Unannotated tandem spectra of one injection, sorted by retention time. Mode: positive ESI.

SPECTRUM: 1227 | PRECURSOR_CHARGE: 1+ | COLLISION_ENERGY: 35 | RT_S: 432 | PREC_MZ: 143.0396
#m/z,I(rel)
102.070,100
115.039,6
119.992,8
$$$$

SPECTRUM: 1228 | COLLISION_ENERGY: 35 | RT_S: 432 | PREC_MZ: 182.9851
#m/z,I(rel)
141.988,100
$$$$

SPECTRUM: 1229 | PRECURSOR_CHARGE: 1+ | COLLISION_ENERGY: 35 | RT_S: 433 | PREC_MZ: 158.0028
#m/z,I(rel)
107.035,28
117.046,100
$$$$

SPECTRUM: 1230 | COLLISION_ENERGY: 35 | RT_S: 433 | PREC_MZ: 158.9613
#m/z,I(rel)
97.046,100
107.044,15
114.933,21
117.049,52
118.024,12
129.108,8
$$$$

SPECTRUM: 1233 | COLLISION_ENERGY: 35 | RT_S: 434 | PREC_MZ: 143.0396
#m/z,I(rel)
102.103,100
115.030,5
120.010,7
$$$$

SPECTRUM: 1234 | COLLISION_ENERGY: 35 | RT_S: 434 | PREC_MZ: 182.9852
#m/z,I(rel)
142.079,100
$$$$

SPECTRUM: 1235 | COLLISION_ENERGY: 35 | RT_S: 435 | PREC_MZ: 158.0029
#m/z,I(rel)
107.090,30
117.030,100
$$$$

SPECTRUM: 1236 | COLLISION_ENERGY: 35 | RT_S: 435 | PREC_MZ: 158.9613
#m/z,I(rel)
97.035,100
107.141,13
114.997,19
117.083,43
118.027,13
129.096,7
$$$$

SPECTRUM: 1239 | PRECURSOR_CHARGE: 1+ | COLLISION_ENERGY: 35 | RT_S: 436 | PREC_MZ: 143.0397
#m/z,I(rel)
102.072,100
115.065,5
120.034,9
124.961,4
$$$$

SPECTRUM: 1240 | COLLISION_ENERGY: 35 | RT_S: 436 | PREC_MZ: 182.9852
#m/z,I(rel)
142.124,100
$$$$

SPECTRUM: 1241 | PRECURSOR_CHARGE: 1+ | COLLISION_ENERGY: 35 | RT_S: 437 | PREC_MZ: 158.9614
#m/z,I(rel)
97.062,100
107.054,12
115.044,17
117.021,44
118.109,11
129.007,7
$$$$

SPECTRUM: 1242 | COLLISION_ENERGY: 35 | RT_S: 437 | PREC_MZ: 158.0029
#m/z,I(rel)
107.054,28
117.028,100
$$$$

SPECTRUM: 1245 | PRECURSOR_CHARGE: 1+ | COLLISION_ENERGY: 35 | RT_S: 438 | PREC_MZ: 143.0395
#m/z,I(rel)
102.083,100
115.060,6
119.987,8
124.990,5
$$$$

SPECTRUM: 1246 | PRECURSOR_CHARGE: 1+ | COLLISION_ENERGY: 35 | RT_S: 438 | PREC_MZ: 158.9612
#m/z,I(rel)
97.032,100
107.034,13
115.003,17
117.061,48
118.004,9
128.991,7
$$$$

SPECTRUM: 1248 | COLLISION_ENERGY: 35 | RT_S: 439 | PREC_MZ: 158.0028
#m/z,I(rel)
107.040,29
117.033,100
$$$$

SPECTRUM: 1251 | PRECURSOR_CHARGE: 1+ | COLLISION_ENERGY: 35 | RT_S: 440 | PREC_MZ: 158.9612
#m/z,I(rel)
97.056,100
107.028,9
115.116,17
117.078,31
118.041,9
128.990,7
$$$$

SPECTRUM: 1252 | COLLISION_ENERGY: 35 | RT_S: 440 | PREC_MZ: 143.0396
#m/z,I(rel)
102.070,100
119.986,7
$$$$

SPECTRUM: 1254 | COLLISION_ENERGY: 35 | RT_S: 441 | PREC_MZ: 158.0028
#m/z,I(rel)
107.043,29
117.006,100
$$$$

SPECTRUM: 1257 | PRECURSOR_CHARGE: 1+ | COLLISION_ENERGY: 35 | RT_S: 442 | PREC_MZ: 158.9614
#m/z,I(rel)
97.054,100
107.062,7
114.957,18
117.069,25
118.026,9
129.059,6
$$$$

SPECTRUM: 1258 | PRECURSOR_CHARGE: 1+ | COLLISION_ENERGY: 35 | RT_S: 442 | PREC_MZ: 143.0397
#m/z,I(rel)
102.115,100
120.027,6
$$$$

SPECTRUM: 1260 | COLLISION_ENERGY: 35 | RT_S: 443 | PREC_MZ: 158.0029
#m/z,I(rel)
107.045,31
117.051,100
$$$$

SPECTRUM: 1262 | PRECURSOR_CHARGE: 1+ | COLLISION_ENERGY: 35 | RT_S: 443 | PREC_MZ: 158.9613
#m/z,I(rel)
97.027,100
98.104,4
107.030,22
115.031,17
116.105,20
117.034,72
118.025,9
129.120,6
$$$$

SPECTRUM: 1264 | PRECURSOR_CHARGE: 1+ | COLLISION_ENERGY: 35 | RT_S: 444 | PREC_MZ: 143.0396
#m/z,I(rel)
102.078,100
114.959,4
120.030,9
$$$$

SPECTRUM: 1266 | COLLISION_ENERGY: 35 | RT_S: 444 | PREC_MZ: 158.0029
#m/z,I(rel)
107.071,31
117.029,100
$$$$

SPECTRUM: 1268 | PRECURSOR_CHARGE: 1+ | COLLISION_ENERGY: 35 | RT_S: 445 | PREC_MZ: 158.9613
#m/z,I(rel)
97.050,100
98.028,4
107.012,22
115.023,19
116.063,13
117.041,80
118.017,10
128.977,8
$$$$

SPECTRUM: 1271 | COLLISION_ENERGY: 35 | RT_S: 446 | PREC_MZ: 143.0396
#m/z,I(rel)
102.058,100
114.970,4
120.019,7
$$$$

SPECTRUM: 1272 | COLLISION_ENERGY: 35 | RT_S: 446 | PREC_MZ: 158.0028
#m/z,I(rel)
107.048,28
117.045,100
$$$$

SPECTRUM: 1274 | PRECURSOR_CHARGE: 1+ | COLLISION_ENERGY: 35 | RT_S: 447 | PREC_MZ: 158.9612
#m/z,I(rel)
97.033,100
98.070,4
107.059,22
115.034,17
116.088,13
117.035,77
118.026,8
128.984,7
$$$$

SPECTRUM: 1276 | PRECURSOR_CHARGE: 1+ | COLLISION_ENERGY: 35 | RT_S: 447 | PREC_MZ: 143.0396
#m/z,I(rel)
102.083,100
120.077,6
$$$$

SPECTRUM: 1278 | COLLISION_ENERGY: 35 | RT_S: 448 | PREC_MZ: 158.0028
#m/z,I(rel)
107.019,27
117.050,100
$$$$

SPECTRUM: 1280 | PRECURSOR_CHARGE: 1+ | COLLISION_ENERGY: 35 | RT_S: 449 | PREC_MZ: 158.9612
#m/z,I(rel)
97.027,100
98.052,4
107.022,21
114.999,17
116.106,10
117.053,67
118.005,9
128.970,7
$$$$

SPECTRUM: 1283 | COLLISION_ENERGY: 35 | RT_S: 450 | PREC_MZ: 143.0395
#m/z,I(rel)
102.110,100
120.027,6
$$$$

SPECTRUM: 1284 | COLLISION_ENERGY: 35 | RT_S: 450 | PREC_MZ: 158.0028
#m/z,I(rel)
107.065,28
117.015,100
$$$$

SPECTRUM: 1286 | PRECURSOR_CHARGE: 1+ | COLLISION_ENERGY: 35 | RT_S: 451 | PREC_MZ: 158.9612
#m/z,I(rel)
97.059,100
107.036,16
115.047,16
116.095,6
117.057,65
118.024,9
128.990,7
$$$$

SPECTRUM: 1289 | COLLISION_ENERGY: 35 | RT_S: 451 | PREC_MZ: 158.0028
#m/z,I(rel)
107.048,30
117.003,100
$$$$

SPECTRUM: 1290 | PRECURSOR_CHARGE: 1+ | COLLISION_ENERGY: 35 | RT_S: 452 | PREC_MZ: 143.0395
#m/z,I(rel)
102.091,100
115.002,7
119.991,9
125.058,5
$$$$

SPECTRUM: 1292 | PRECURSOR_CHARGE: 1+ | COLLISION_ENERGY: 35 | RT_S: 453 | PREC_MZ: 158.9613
#m/z,I(rel)
97.048,100
98.019,5
107.032,17
115.013,17
116.039,11
117.077,60
118.030,8
129.051,7
$$$$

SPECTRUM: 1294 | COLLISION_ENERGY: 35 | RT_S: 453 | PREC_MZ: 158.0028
#m/z,I(rel)
107.020,29
117.034,100
$$$$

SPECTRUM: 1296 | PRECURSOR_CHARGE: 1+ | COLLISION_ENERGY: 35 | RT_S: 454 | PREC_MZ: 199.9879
#m/z,I(rel)
158.984,100
176.879,4
$$$$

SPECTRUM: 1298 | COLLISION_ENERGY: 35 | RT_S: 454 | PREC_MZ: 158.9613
#m/z,I(rel)
97.031,100
98.052,4
107.057,17
115.026,17
116.047,8
117.062,62
117.998,8
128.990,7
$$$$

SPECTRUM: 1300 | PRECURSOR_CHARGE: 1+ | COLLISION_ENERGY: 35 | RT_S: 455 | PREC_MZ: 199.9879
#m/z,I(rel)
159.071,100
$$$$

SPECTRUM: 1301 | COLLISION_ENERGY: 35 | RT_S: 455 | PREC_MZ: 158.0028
#m/z,I(rel)
107.058,29
117.026,100
$$$$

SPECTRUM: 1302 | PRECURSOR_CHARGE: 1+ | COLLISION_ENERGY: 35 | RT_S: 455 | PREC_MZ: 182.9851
#m/z,I(rel)
141.988,100
$$$$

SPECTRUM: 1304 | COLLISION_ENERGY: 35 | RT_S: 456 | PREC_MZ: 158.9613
#m/z,I(rel)
97.024,100
98.058,6
107.129,16
114.922,17
116.020,6
117.026,57
117.998,7
129.056,7
$$$$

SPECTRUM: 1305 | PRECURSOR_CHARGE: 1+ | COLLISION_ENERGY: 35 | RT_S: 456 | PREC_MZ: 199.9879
#m/z,I(rel)
158.984,100
$$$$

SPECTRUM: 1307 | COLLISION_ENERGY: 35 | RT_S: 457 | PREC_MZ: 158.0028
#m/z,I(rel)
107.056,28
117.008,100
$$$$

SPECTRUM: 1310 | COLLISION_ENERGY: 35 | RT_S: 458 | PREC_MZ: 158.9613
#m/z,I(rel)
97.041,100
98.008,4
107.106,16
114.976,15
116.057,5
117.075,54
117.995,6
128.960,7
$$$$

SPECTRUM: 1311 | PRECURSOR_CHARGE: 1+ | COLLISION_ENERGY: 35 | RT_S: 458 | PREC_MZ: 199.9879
#m/z,I(rel)
159.106,100
$$$$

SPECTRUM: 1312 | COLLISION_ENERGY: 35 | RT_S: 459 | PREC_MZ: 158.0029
#m/z,I(rel)
107.033,30
117.018,100
$$$$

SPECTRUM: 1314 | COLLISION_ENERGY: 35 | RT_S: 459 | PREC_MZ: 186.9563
#m/z,I(rel)
97.102,17
115.002,30
125.109,26
129.105,10
141.015,28
142.934,27
145.980,100
164.013,9
171.875,5
$$$$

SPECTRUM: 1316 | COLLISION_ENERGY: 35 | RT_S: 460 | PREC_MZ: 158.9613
#m/z,I(rel)
97.071,100
98.057,4
107.055,15
115.009,17
116.022,4
117.017,50
118.034,8
129.069,7
$$$$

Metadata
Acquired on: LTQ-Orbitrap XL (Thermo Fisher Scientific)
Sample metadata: blank or medium control
Project: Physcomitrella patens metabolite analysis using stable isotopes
